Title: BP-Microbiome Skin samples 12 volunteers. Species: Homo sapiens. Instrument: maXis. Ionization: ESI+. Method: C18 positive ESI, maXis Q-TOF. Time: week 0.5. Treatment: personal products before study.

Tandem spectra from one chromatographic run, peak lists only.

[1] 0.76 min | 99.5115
> 74.9383 7
> 77.9995 16
> 79.0159 8
> 87.0026 100
> 88.0209 21
> 90.1178 6
> 96.0085 71
> 97.0082 26
> 97.0255 14

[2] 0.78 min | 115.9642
> 97.9585 19
> 98.9824 100

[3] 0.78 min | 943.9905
> 172.9947 36
> 226.9480 25
> 502.7841 27
> 575.8055 19
> 588.0728 30
> 750.5469 14
> 775.5322 26
> 803.6070 12
> 836.6601 16
> 849.5555 28
> 851.4804 23
> 868.0056 19
> 871.9343 24
> 877.9381 32
> 895.6983 29
> 902.2430 29
> 926.6619 11
> 943.9865 100

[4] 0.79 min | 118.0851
> 99.0417 32
> 118.0855 100

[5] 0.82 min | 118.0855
> 105.5190 12
> 118.0864 100

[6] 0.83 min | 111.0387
> 87.0013 71
> 96.0088 100
> 108.0148 65

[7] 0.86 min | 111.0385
> 74.9727 22
> 88.8447 13
> 89.5977 11
> 89.6693 8
> 96.0086 34
> 98.5096 100
> 98.5458 10
> 99.0101 25
> 107.5152 63
> 108.5360 26

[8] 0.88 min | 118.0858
> 98.9508 10
> 118.0857 100

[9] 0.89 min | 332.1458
> 95.0488 47
> 149.0572 100
> 150.0649 44
> 151.0651 32
> 228.8660 38
> 297.2746 38

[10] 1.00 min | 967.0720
> 185.0396 31
> 242.9187 24
> 253.2354 10
> 316.7542 28
> 321.9339 27
> 322.9262 26
> 340.9804 22
> 342.8552 21
> 431.9396 17
> 453.9329 19
> 655.9872 25
> 677.9932 34
> 787.9833 11
> 851.0283 12
> 896.1152 15
> 922.0026 100
> 923.0118 29
> 924.0015 10

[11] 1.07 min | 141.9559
> 82.0306 39
> 86.9641 83
> 88.0241 62
> 97.0321 79
> 97.0674 61
> 107.0849 100
> 111.0335 35

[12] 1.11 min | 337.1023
> 125.0336 100
> 218.9074 68
> 237.1406 48
> 306.9769 89
> 315.1533 84
> 319.2853 93

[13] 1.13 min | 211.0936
> 99.0457 37
> 121.0753 25
> 125.9869 18
> 149.0584 100
> 175.1033 13
> 176.1492 24
> 177.1585 9
> 191.9500 23
> 195.1172 68
> 195.1370 26
> 211.0921 25

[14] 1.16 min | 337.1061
> 209.0413 68
> 277.9520 10
> 279.1929 100
> 296.8941 84
> 319.2820 81

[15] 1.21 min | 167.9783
> 109.0622 41
> 120.9748 37
> 121.0054 51
> 145.9943 27
> 148.9751 48
> 151.0941 63
> 160.0825 35
> 167.9799 100

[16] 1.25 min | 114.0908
> 94.0398 22
> 114.0927 100

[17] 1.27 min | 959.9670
> 464.8110 14
> 512.7654 9
> 563.9702 16
> 614.9170 3
> 669.3723 23
> 779.7741 8
> 825.2685 24
> 861.9669 28
> 862.4805 18
> 863.0995 12
> 871.0549 12
> 892.1865 20
> 893.6538 18
> 897.0742 10
> 922.6792 12
> 943.9233 8
> 957.9989 7
> 959.9634 100

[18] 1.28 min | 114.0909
> 113.0219 31
> 114.0913 100
> 114.3488 15

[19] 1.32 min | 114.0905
> 76.5909 2
> 114.0923 100

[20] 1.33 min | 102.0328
> 85.0321 13
> 88.0222 100
> 90.9237 17
> 91.0735 14
> 97.0321 67

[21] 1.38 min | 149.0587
> 107.0828 34
> 116.9742 46
> 122.0274 46
> 126.0160 40
> 131.0713 35
> 149.0574 100

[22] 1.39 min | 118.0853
> 102.0518 15
> 118.0875 100

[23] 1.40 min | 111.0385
> 87.5026 53
> 89.5094 53
> 98.5123 100
> 99.5314 56
> 111.0398 48

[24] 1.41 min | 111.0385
> 82.8610 5
> 88.0237 100
> 89.5056 41
> 90.5250 30
> 96.5080 36
> 97.0262 27
> 98.5113 72
> 99.0100 33
> 99.5292 27
> 99.6978 8
> 100.5073 25
> 107.5160 28
> 108.5174 27
> 108.5381 46

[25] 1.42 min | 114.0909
> 114.0892 100
> 114.1108 12

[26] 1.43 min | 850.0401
> 206.0885 24
> 245.9368 24
> 319.9289 25
> 335.9480 33
> 359.0661 25
> 502.0047 29
> 522.8031 24
> 543.8474 24
> 543.9772 34
> 699.3940 40
> 731.3052 41
> 741.6962 25
> 771.2979 43
> 807.7890 24
> 807.9999 100
> 808.0559 24
> 808.9946 71
> 850.0342 50

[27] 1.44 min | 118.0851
> 88.0968 20
> 118.0850 100

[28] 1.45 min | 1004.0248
> 86.0949 33
> 622.7598 23
> 636.8989 11
> 701.9037 18
> 781.3675 49
> 800.2631 27
> 800.9944 13
> 805.3213 33
> 851.5792 22
> 878.8928 28
> 939.5726 10
> 943.9890 100
> 944.9611 32
> 945.0344 18
> 945.9697 15
> 948.5456 10
> 972.5373 20
> 1001.6990 44

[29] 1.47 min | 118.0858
> 93.5046 34
> 118.0866 100

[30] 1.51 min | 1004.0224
> 84.9075 30
> 140.0721 36
> 199.1277 22
> 319.1224 22
> 379.2085 21
> 432.8081 28
> 451.2054 31
> 510.7282 19
> 623.3560 38
> 623.7034 21
> 742.6714 16
> 760.8164 22
> 773.1268 34
> 900.4835 19
> 943.9927 100
> 944.9957 26
> 956.6704 23
> 979.0900 31

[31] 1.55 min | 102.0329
> 79.0177 67
> 88.0221 100
> 97.0262 50
> 100.0216 9

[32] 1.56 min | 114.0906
> 113.0705 29
> 113.9983 18
> 114.0620 19
> 114.0909 100

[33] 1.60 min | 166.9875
> 84.9606 56
> 89.0604 66
> 130.9735 55
> 131.0691 84
> 140.0038 100
> 148.0722 63
> 148.9814 64
> 149.0972 82
> 149.1385 93
> 151.1002 78
> 166.9891 60

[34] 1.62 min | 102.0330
> 79.0160 100
> 88.0222 51

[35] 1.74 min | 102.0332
> 79.0194 55
> 88.0215 77
> 97.0246 100

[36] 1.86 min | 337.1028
> 84.0451 50
> 136.1171 46
> 168.0161 33
> 275.9307 32
> 309.8926 31
> 316.9526 33
> 331.1302 34
> 337.1007 100

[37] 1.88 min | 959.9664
> 108.1408 13
> 337.1116 22
> 386.3456 12
> 514.9783 19
> 535.8798 27
> 586.0217 43
> 708.9164 21
> 793.6865 15
> 808.6711 18
> 827.6291 16
> 829.6377 16
> 844.3267 27
> 860.4036 6
> 877.9806 19
> 912.9107 7
> 930.6798 20
> 959.9665 100

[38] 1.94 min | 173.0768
> 125.9802 100
> 127.1118 88

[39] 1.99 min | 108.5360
> 90.9426 19
> 97.5164 61
> 98.5112 100
> 99.0477 46

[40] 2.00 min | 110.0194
> 87.0033 53
> 96.0106 41
> 97.0301 63
> 99.0149 100

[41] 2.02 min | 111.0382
> 87.0031 100
> 91.0261 100
> 96.0087 75
> 99.0127 73
> 99.8904 21
> 100.0773 25

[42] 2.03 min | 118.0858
> 76.0230 5
> 118.0854 100

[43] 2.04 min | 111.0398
> 79.0159 50
> 87.0002 100
> 88.0222 54
> 92.9902 50
> 99.0141 39
> 100.0117 63
> 108.0168 33
> 108.9589 53

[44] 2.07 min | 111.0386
> 88.0240 100
> 96.0047 59
> 99.0128 67
> 109.0398 80
> 111.0372 100

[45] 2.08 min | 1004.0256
> 302.2100 41
> 522.4756 42
> 619.9451 39
> 636.0714 37
> 688.7827 33
> 690.8033 23
> 722.9690 41
> 736.1999 38
> 739.3047 37
> 740.8461 31
> 769.6255 30
> 786.6835 27
> 885.5948 43
> 896.5793 32
> 915.8192 23
> 943.9774 100
> 943.9845 52
> 944.9875 21

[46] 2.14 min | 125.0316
> 79.0159 17
> 90.0330 63
> 106.9882 100
> 125.0302 75

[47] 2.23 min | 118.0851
> 82.4669 21
> 118.0852 100

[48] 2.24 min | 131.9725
> 102.0337 65
> 113.0155 50
> 113.9631 19
> 114.1078 97
> 115.0748 52
> 120.0233 46
> 131.9742 100

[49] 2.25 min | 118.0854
> 93.6353 31
> 118.0856 100

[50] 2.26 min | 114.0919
> 91.5445 45
> 114.0903 100

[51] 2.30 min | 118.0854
> 99.0437 24
> 100.0831 15
> 102.0517 18
> 118.0845 100

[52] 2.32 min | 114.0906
> 113.0239 26
> 113.0619 52
> 113.9854 29
> 114.0906 100
> 114.1532 19

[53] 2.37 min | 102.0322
> 80.1224 39
> 88.0203 44
> 97.0241 100
> 97.0830 5
> 99.5337 90

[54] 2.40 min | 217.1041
> 135.1607 26
> 157.9765 40
> 175.9620 22
> 187.0543 20
> 217.1073 100

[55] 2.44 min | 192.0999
> 82.0252 20
> 93.0726 31
> 135.0453 34
> 150.0918 26
> 167.9620 12
> 168.0264 19
> 177.0900 17
> 192.0997 100

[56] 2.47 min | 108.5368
> 90.9472 15
> 97.5145 50
> 98.0196 27
> 98.5113 100

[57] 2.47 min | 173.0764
> 87.0457 81
> 87.1070 10
> 149.9846 40
> 173.0752 100

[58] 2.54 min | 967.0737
> 250.9095 39
> 258.0959 16
> 301.0917 28
> 519.7670 27
> 565.9788 13
> 673.7980 21
> 677.9948 22
> 765.5508 30
> 789.9778 28
> 791.0621 30
> 843.6973 28
> 860.7012 21
> 875.6791 18
> 921.9758 49
> 922.0342 100
> 923.0160 25
> 923.0483 42
> 946.0016 14

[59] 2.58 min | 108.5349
> 96.0107 100
> 98.5111 93

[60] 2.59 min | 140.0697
> 84.9597 54
> 102.9741 41
> 120.9808 67
> 121.9718 96
> 122.0618 29
> 122.9847 61
> 127.0492 56
> 140.0675 100

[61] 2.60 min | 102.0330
> 79.0160 85
> 88.0229 100
> 88.0614 13
> 97.0047 55
> 97.0312 38

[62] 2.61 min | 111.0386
> 96.0107 73
> 99.0126 100
> 99.0775 8
> 101.0502 23
> 108.9507 37

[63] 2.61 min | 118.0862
> 81.5147 16
> 102.2588 19
> 118.0844 100

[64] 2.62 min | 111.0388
> 88.0204 18
> 92.0913 31
> 96.0075 68
> 98.9074 18
> 99.0142 100
> 99.0359 18
> 100.0276 58

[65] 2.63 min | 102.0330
> 88.0222 58
> 88.5264 58
> 92.6875 69
> 97.0282 27
> 99.5307 100

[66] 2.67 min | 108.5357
> 87.0030 82
> 90.9957 60
> 96.0067 84
> 98.0156 100
> 98.9369 29
> 105.0457 22

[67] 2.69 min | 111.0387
> 74.9762 99
> 87.0049 32
> 88.0203 67
> 96.0086 100
> 99.0092 87

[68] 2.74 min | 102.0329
> 79.0159 100
> 88.0215 71
> 97.0251 61
> 100.0355 63

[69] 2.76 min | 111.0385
> 87.0020 56
> 96.0087 86
> 100.0335 100

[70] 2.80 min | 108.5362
> 87.1069 7
> 95.5106 33
> 96.2035 15
> 97.5114 38
> 98.0117 31
> 98.5128 100
> 106.5219 37

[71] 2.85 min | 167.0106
> 102.9697 27
> 120.9792 41
> 124.0842 37
> 131.0668 39
> 132.0245 18
> 139.9851 22
> 148.9784 20
> 150.9772 36
> 151.0945 100

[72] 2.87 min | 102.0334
> 88.0222 100
> 90.5335 54
> 97.0277 53
> 99.5322 61

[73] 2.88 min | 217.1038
> 80.9431 52
> 162.0124 61
> 173.0915 68
> 177.9799 55
> 181.0804 76
> 183.1068 55
> 199.1388 65
> 213.1108 95
> 217.1018 100

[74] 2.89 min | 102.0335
> 84.9606 100
> 88.0256 94
> 97.0286 74
